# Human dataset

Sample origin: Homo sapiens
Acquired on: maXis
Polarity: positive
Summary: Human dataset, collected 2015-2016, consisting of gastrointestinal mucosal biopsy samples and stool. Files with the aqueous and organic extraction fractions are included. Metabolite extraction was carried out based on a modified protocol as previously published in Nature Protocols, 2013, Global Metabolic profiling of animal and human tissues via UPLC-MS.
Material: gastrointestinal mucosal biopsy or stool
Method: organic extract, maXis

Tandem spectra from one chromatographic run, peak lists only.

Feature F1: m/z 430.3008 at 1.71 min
129.100|60.94
130.088|51.51
140.998|18.82
143.116|68.02
147.113|100.00
171.111|70.36
171.140|28.93
227.098|21.41
242.148|20.24
260.197|49.41
317.067|20.00
317.217|91.55
337.204|24.23
430.300|73.63

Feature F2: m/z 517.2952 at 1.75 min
136.061|20.10
141.065|29.88
147.075|62.99
152.055|32.37
159.079|17.61
185.165|40.38
226.151|18.69
246.145|56.05
254.150|100.00
255.147|17.26
272.159|68.16
325.219|15.48
343.236|21.70
353.870|19.57

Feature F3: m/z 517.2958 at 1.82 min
130.050|16.80
141.063|24.37
147.075|100.00
152.053|18.81
159.076|18.69
185.126|15.41
197.078|9.47
204.136|9.47
226.153|11.61
246.144|37.26
247.146|12.88
254.149|76.66
272.159|22.99
371.229|14.39

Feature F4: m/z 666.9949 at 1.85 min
121.089|5.66
152.053|6.01
181.057|5.83
198.047|5.92
242.917|5.75
257.122|5.66
267.940|6.88
333.953|5.92
455.980|8.71
481.257|6.27
540.008|13.06
602.021|7.23
622.025|100.00
623.030|28.49

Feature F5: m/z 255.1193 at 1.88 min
118.007|12.65
131.079|12.65
136.956|13.78
140.997|13.45
152.060|21.88
165.996|20.58
168.010|26.73
170.026|100.00
171.026|16.21
186.018|55.42
187.027|15.39
188.038|19.13
204.031|14.10
232.023|13.94

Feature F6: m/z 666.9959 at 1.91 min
329.030|6.72
413.973|7.47
436.946|6.63
476.002|6.63
477.978|8.69
533.105|6.63
540.000|11.49
540.076|8.50
541.007|7.56
558.008|7.47
582.351|6.54
602.017|12.14
622.027|100.00
623.023|25.95

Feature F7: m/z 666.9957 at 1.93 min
136.061|6.17
136.078|6.26
152.056|10.07
212.916|6.35
297.132|6.35
419.192|5.81
477.989|6.26
540.002|7.81
540.904|5.99
558.008|10.25
602.028|7.62
622.027|100.00
623.033|23.96
624.036|10.71

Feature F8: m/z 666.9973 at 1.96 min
136.061|9.23
164.114|6.19
273.122|7.48
290.993|7.39
331.222|6.19
331.948|7.67
360.383|6.93
506.657|6.19
540.002|9.60
540.999|6.56
602.015|18.84
622.025|100.00
623.027|25.49
623.346|6.83

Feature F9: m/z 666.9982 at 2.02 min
136.061|9.83
265.039|8.18
271.142|9.01
279.081|8.07
345.995|8.07
347.331|8.77
430.195|8.07
443.531|9.12
516.060|8.07
540.018|11.93
602.023|26.78
622.023|100.00
623.024|21.17
624.028|20.35

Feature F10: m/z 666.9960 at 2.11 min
136.062|12.82
195.107|9.34
297.170|8.74
345.196|9.70
415.972|18.57
484.227|8.62
528.772|9.34
540.005|17.48
558.045|8.50
574.296|11.38
579.663|8.98
602.016|18.44
622.026|100.00
623.029|30.42

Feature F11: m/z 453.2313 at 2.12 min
120.054|13.22
127.093|13.56
136.075|82.08
137.086|26.61
143.116|18.09
156.084|13.05
187.143|100.00
195.104|22.78
215.120|14.95
215.141|24.17
239.102|25.22
313.198|12.87
331.213|16.87
389.841|14.78

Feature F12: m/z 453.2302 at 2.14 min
112.089|12.65
136.075|100.00
152.060|12.81
169.128|15.27
172.076|19.87
187.143|92.43
188.148|21.02
222.070|14.61
239.103|25.29
257.180|13.79
285.184|12.48
315.199|14.28
365.139|13.62
384.810|12.65

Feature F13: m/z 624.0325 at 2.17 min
331.952|1.88
351.959|1.64
393.969|3.41
413.975|2.09
415.971|1.82
455.987|2.36
457.982|1.10
475.992|3.08
477.987|5.04
540.004|12.36
541.007|1.75
558.014|3.98
622.029|100.00
624.031|2.26

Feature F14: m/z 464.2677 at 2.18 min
110.070|46.26
126.089|45.83
129.102|100.00
143.116|51.42
164.089|27.83
181.106|44.12
182.079|25.05
185.126|23.99
195.116|23.56
199.179|23.34
209.102|30.62
228.136|23.34
230.148|23.77
328.193|29.13

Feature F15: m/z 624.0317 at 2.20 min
289.942|1.17
331.953|1.84
351.959|1.35
393.969|3.12
413.975|2.16
415.970|1.86
455.985|2.29
475.992|3.01
477.988|4.98
540.005|12.26
541.006|1.46
558.015|3.72
622.029|100.00
624.031|1.89

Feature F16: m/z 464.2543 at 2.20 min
110.071|53.22
126.090|100.00
129.100|73.34
136.077|36.25
143.117|81.74
167.117|25.95
171.112|35.67
175.118|31.76
181.107|51.90
209.102|59.47
228.133|30.22
230.148|21.68
290.161|24.29
328.202|21.68

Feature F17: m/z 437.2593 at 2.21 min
127.090|29.69
129.100|60.45
130.083|25.00
143.114|24.65
171.075|37.06
181.059|23.74
187.110|24.46
189.085|27.71
206.025|27.51
226.152|37.06
244.162|100.00
253.164|44.43
290.094|30.93
399.236|35.79

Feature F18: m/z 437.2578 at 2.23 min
102.054|50.00
115.051|29.05
126.053|32.10
129.064|31.93
129.101|100.00
147.111|46.95
187.107|44.09
189.084|42.90
201.123|38.01
244.165|73.83
253.165|35.99
302.135|29.57
399.232|35.99
430.240|31.59

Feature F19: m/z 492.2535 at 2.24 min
129.102|35.79
156.112|17.79
168.078|29.27
169.096|32.96
171.112|18.01
181.096|34.11
199.105|26.00
209.090|32.52
217.079|38.11
226.153|35.69
240.134|17.90
244.164|100.00
245.168|33.79
442.268|26.00

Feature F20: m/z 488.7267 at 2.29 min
110.071|42.70
112.048|25.81
120.081|100.00
129.102|64.94
167.083|23.84
175.119|31.49
186.120|23.84
193.105|23.67
217.079|27.76
227.105|27.39
240.133|24.73
255.148|21.89
312.149|22.24
343.203|22.95

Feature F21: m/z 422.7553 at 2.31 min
104.052|33.64
110.072|38.53
129.102|61.87
130.085|43.04
136.075|36.33
147.111|37.50
179.048|32.59
211.154|65.87
226.150|36.47
239.148|35.18
244.165|100.00
313.196|47.80
357.224|68.41
398.290|34.91

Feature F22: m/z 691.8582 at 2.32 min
129.102|24.96
141.101|31.88
169.097|100.00
195.074|21.30
213.083|26.59
240.133|60.11
241.081|21.46
259.092|21.07
342.128|90.14
408.226|20.30
413.165|31.49
479.260|22.08
499.301|20.37
602.018|20.21

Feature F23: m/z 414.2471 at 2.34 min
129.101|41.99
136.074|100.00
155.116|31.05
157.096|12.84
157.133|13.65
182.128|14.60
185.126|16.86
187.107|36.43
193.096|60.35
221.091|21.18
258.144|23.18
279.095|17.71
336.119|15.15
384.259|16.10

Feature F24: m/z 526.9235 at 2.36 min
115.084|28.25
129.100|36.52
136.073|100.00
143.080|58.98
157.129|97.17
158.134|35.42
169.095|22.91
175.116|33.86
185.126|73.68
187.104|25.59
193.094|60.89
221.087|23.73
240.131|29.17
336.111|32.74

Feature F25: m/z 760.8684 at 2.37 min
169.094|26.25
213.083|16.67
240.130|42.46
241.077|21.56
311.166|15.11
342.123|100.00
360.133|28.74
413.158|66.41
431.168|23.06
444.237|28.83
541.287|41.72
545.791|14.95
546.289|15.93
612.321|15.73

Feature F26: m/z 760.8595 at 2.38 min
141.098|15.09
169.092|37.60
213.080|23.80
240.127|52.83
241.075|23.54
259.084|17.11
342.119|100.00
343.122|13.89
360.129|30.18
413.154|64.16
431.162|15.41
444.231|27.59
541.280|17.14
612.315|23.56

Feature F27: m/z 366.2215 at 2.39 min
129.098|100.00
140.076|24.44
141.097|59.62
143.112|51.12
156.108|23.52
157.128|44.58
158.087|36.91
168.071|39.45
169.091|78.61
175.113|67.72
186.080|22.50
230.142|29.15
271.167|41.58
359.226|24.89

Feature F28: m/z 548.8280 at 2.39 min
129.098|85.35
131.113|55.27
136.071|35.55
157.128|100.00
169.091|72.41
175.115|34.62
185.122|85.79
186.081|48.75
230.141|38.96
242.142|52.78
271.166|34.79
299.161|51.17
456.278|73.83
548.826|40.97

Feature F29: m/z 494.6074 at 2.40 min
129.099|13.90
131.076|8.63
141.097|13.18
142.082|8.12
169.091|13.59
175.111|10.94
182.076|10.79
187.101|100.00
188.104|10.69
215.096|41.11
281.141|11.56
298.130|9.07
444.231|8.20
456.278|10.84

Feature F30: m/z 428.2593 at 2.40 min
113.069|40.09
115.083|40.09
120.076|41.50
129.099|100.00
130.061|34.35
136.072|60.35
143.112|43.97
147.108|33.54
155.077|64.60
173.122|39.67
175.113|68.51
182.093|41.31
215.129|35.38
247.137|36.60
